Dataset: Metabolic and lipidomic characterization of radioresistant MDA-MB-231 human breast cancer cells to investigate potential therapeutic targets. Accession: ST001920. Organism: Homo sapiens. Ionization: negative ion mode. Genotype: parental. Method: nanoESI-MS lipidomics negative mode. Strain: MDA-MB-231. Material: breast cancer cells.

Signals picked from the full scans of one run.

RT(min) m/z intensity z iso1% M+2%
1.29 568.2 4.9e3 - - -
1.29 540.3 3.1e3 - - -
1.29 774.6 2.3e3 - - -
1.29 783.6 2.3e3 - - -
1.29 644.2 1.8e3 - - -
1.30 567.2 4.0e3 - - -
1.30 718.6 3.4e3 1 42 -
1.30 614.1 2.7e3 - - -
1.30 805.5 2.6e3 - - -
1.30 832.9 2.1e3 - - -
1.30 508.2 2.0e3 - - -
1.30 624.0 1.9e3 - - -
1.30 615.7 3.8e3 - - -
1.30 864.6 3.0e3 - - -
1.30 592.5 2.9e3 - - -
1.30 576.4 2.6e3 - - -
1.30 577.1 2.3e3 - - -
1.30 1088.9 1.9e3 - - -
1.30 591.2 3.0e3 - - -
1.30 539.6 2.9e3 - - -
1.30 588.6 2.9e3 - - -
1.30 749.5 2.5e3 - - -
1.30 837.6 2.4e3 - - -
1.30 1037.1 2.2e3 - - -
1.30 552.0 2.7e3 1 54 -
1.30 534.0 2.3e3 - - -
1.30 883.6 2.2e3 - - -
1.30 889.6 2.2e3 - - -
1.30 642.1 2.1e3 - - -
1.30 538.1 5.1e3 - - -
1.30 556.9 4.0e3 - - -
1.30 600.0 2.9e3 - - -
1.30 834.9 2.2e3 - - -
1.31 747.6 5.0e3 - - -
1.31 863.6 4.3e3 - - -
1.31 759.1 2.9e3 - - -
1.31 590.7 2.5e3 - - -
1.31 621.1 1.9e3 - - -
1.31 1064.8 1.8e3 - - -
1.31 619.1 1.8e3 - - -
1.31 611.3 4.7e3 - - -
1.31 889.6 2.8e3 - - -
1.31 776.5 2.7e3 - - -
1.31 581.3 2.2e3 - - -
1.31 533.5 2.0e3 - - -
1.31 1040.7 3.5e3 - - -
1.31 533.2 2.6e3 - - -
1.31 1067.9 2.2e3 - - -
1.31 626.2 2.1e3 - - -
1.31 568.2 5.0e3 - - -
1.31 578.1 4.9e3 - - -
1.31 588.1 4.1e3 - - -
1.31 551.4 2.4e3 - - -
1.31 804.7 2.0e3 - - -
1.31 641.2 1.9e3 - - -
1.32 789.4 4.7e3 - - -
1.32 761.6 4.1e3 - - -
1.32 593.5 3.5e3 - - -
1.32 864.5 2.7e3 - - -
1.32 766.5 1.9e3 - - -
1.32 666.3 1.9e3 - - -
1.32 576.2 3.4e3 - - -
1.32 538.8 3.0e3 - - -
1.32 557.8 2.6e3 - - -
1.32 911.6 2.5e3 - - -
1.32 599.6 2.1e3 - - -
1.32 846.2 1.8e3 1 71 -
1.32 539.3 4.4e3 - - -
1.32 551.2 3.7e3 - - -
1.32 616.4 3.7e3 - - -
1.32 632.1 3.3e3 - - -
1.32 861.6 2.8e3 - - -
1.32 538.4 4.7e3 - - -
1.32 632.1 2.8e3 - - -
1.32 632.5 2.8e3 - - -
1.32 613.8 2.7e3 - - -
1.32 831.4 2.6e3 - - -
1.32 809.2 2.5e3 - - -
1.32 819.4 2.4e3 1 72 -
1.32 1061.5 2.2e3 - - -
1.32 553.1 1.9e3 - - -
1.32 612.3 4.3e3 - - -
1.32 759.6 3.9e3 - - -
1.32 557.6 2.5e3 - - -
1.32 746.6 2.4e3 - - -
1.32 1066.0 2.3e3 - - -
1.32 1061.2 2.0e3 - - -
1.32 1039.7 1.9e3 - - -
1.33 886.7 4.6e3 - - -
1.33 790.4 3.5e3 - - -
1.33 719.7 2.1e3 - - -
1.33 1013.8 2.1e3 - - -
1.33 566.7 4.3e3 - - -
1.33 559.7 2.9e3 - - -
1.33 615.0 2.3e3 - - -
1.33 844.6 2.0e3 - - -
1.33 626.4 2.6e3 - - -
1.33 831.9 2.3e3 - - -
1.33 579.5 2.0e3 - - -
1.33 624.3 1.9e3 - - -
